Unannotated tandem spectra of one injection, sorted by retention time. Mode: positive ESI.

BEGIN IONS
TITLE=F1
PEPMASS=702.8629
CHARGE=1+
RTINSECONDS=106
226.9512 100
362.9260 19
158.9640 13
90.9770 7
294.9390 5
430.9151 4
END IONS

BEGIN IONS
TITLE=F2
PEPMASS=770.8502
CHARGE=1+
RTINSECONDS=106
226.9512 100
362.9258 26
430.9142 12
158.9639 11
294.9385 7
90.9771 6
END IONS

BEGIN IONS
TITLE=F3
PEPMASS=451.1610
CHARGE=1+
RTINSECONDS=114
184.0638 100
268.1038 18
136.0618 17
104.1073 7
END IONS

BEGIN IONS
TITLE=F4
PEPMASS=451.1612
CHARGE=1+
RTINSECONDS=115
184.0638 100
268.1040 18
136.0618 18
104.1074 8
END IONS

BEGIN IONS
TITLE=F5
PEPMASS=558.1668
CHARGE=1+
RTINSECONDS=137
174.0385 100
290.0857 70
306.0808 27
159.0278 16
182.0819 8
275.0740 3
136.0759 2
END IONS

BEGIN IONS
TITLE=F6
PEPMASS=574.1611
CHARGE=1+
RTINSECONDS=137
306.0807 100
174.0385 58
159.0280 11
291.0641 8
335.3995 6
290.0870 5
335.3568 4
307.0848 3
271.7209 2
442.0895 2
443.8248 2
END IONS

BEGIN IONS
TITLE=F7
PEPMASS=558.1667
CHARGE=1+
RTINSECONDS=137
174.0385 100
290.0857 71
306.0806 30
335.3924 13
159.0278 12
291.0681 8
424.3172 6
424.2657 5
462.0856 5
537.9401 5
461.7242 5
97.1330 4
357.2526 4
554.8592 4
455.5005 4
438.0210 4
END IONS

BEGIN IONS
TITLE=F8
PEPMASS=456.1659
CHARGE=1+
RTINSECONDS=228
456.1602 100
438.1541 70
338.1017 37
366.0967 34
420.1439 29
391.1416 14
392.1489 11
335.3621 8
335.3225 7
337.0933 6
438.2110 6
290.1381 4
409.1562 4
424.2719 4
233.7854 3
181.8099 3
98.1364 3
81.9496 3
END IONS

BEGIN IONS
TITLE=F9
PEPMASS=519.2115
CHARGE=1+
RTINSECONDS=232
353.1632 100
519.2140 48
491.2171 17
371.1741 16
335.3285 13
473.2007 9
335.2924 7
396.9695 6
424.2875 6
335.3890 5
82.9230 5
74.9876 5
67.9616 4
55.0532 4
END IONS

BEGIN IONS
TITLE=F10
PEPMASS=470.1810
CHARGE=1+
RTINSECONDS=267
338.1018 100
392.1489 42
354.0968 41
398.0866 37
438.1541 36
408.1439 32
420.1443 27
410.1570 17
366.0986 14
452.1728 14
452.1286 12
426.1525 12
151.0392 11
335.3090 9
424.1372 6
335.2697 5
380.1113 5
352.1193 5
337.0938 3
310.1089 3
335.3710 3
82.9232 3
END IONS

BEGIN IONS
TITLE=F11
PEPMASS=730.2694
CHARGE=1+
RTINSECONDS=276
730.2683 100
490.1697 43
504.1839 41
335.3568 14
335.3179 12
573.1689 7
703.9900 6
216.7687 6
225.7840 6
66.0827 5
70.0972 4
END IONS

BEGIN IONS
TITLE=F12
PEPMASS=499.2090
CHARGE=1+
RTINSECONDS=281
499.2078 100
467.1804 46
395.1235 28
449.1666 11
353.1149 9
425.1697 7
311.1030 5
457.1956 4
325.1181 4
319.1380 4
407.1596 3
481.1762 3
321.0876 2
123.1067 2
245.9600 2
END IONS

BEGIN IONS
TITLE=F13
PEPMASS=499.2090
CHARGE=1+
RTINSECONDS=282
499.2089 100
467.1803 42
395.1230 26
449.1684 9
353.1155 8
425.1729 6
311.1042 5
325.1210 5
335.3497 5
305.1210 4
335.3106 3
304.1197 3
409.1431 3
481.1804 3
457.1966 3
286.1087 3
407.1632 2
383.1377 2
427.1285 2
335.4016 2
54.0818 2
END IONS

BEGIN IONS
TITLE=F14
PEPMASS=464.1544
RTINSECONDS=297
464.1520 100
274.1068 13
302.1018 12
302.0724 9
335.3562 4
301.0694 3
246.0757 3
377.0229 3
246.0408 2
313.0596 2
295.0524 2
302.1360 1
359.0125 1
401.2372 1
152.0850 1
410.7545 1
84.9224 1
END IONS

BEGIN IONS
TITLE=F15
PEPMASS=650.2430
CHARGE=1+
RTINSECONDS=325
650.2423 100
316.1533 50
340.1519 34
333.0797 23
152.8471 8
197.0752 7
426.4889 7
70.0089 6
372.3104 6
106.9028 6
67.9870 5
66.9224 5
END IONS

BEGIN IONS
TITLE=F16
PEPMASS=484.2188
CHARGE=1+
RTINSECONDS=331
322.1646 100
304.1538 97
335.3620 14
262.1078 12
335.3995 10
322.1310 9
443.1547 7
261.0613 6
300.2496 6
340.1810 6
220.8807 5
71.0979 5
116.9150 4
142.8692 4
END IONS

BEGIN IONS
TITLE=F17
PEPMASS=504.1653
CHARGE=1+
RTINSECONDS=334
432.1071 100
486.1545 51
504.1683 50
401.0891 7
245.7386 3
110.0316 3
365.1838 3
290.2038 3
135.0217 3
105.0633 2
184.1788 2
52.0235 2
END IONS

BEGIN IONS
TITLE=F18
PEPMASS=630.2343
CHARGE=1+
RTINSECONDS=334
290.1383 100
272.1281 17
218.0811 15
END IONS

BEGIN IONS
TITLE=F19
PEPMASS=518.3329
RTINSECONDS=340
500.3211 100
518.3290 76
482.3104 17
236.1486 7
340.1512 7
316.1539 4
288.1803 4
356.1465 2
END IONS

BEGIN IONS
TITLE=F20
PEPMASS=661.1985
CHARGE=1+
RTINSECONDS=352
342.0943 100
317.1566 45
316.1547 30
232.9378 7
END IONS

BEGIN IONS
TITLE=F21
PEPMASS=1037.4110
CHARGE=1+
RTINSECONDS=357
316.1541 100
530.2007 23
335.3657 12
338.1346 7
335.4049 6
746.3502 5
967.4956 4
317.0524 4
290.7823 4
325.6692 4
441.0448 4
END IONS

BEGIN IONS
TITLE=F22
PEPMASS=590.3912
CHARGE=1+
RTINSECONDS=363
572.3789 100
590.3902 44
554.3676 12
236.1489 11
335.4031 11
316.1553 5
82.9108 4
217.9144 3
334.7510 3
272.0576 3
354.8180 3
234.1151 3
52.0325 2
END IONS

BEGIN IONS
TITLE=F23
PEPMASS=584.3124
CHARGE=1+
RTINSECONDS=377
584.3134 100
344.1373 41
274.0954 35
292.1064 15
525.2443 15
497.2510 13
514.2674 12
288.1121 10
441.2137 9
362.1489 7
259.0842 7
197.9046 5
104.9380 5
235.9534 4
72.9586 4
132.9705 4
END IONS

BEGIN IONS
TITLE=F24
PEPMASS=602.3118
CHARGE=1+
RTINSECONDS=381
316.2270 100
298.2164 72
602.3108 58
203.0336 5
END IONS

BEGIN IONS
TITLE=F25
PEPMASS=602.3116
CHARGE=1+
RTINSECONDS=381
316.2268 100
298.2163 74
602.3109 67
203.0338 3
END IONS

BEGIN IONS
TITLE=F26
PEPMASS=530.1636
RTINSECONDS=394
316.1539 100
512.3578 85
494.3470 8
338.1358 7
530.1620 5
236.1485 5
288.1791 2
END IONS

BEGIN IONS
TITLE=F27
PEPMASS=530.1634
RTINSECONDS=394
316.1540 100
512.3580 69
338.1361 7
494.3472 7
530.1613 5
236.1484 5
288.1797 2
END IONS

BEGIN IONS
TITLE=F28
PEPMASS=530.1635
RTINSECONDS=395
316.1539 100
512.3580 67
494.3473 8
338.1360 6
530.1606 6
236.1486 4
END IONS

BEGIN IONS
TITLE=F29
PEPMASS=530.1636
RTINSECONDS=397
316.1539 100
512.3578 46
338.1357 7
530.1635 5
236.1492 5
494.3470 3
END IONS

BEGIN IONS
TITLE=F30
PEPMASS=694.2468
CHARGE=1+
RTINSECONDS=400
694.2459 100
340.1518 19
377.0833 14
500.1891 12
316.1535 12
412.1708 3
522.3846 3
END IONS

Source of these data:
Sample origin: Ptelea trifoliata
Mass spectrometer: Orbitrap Fusion
Run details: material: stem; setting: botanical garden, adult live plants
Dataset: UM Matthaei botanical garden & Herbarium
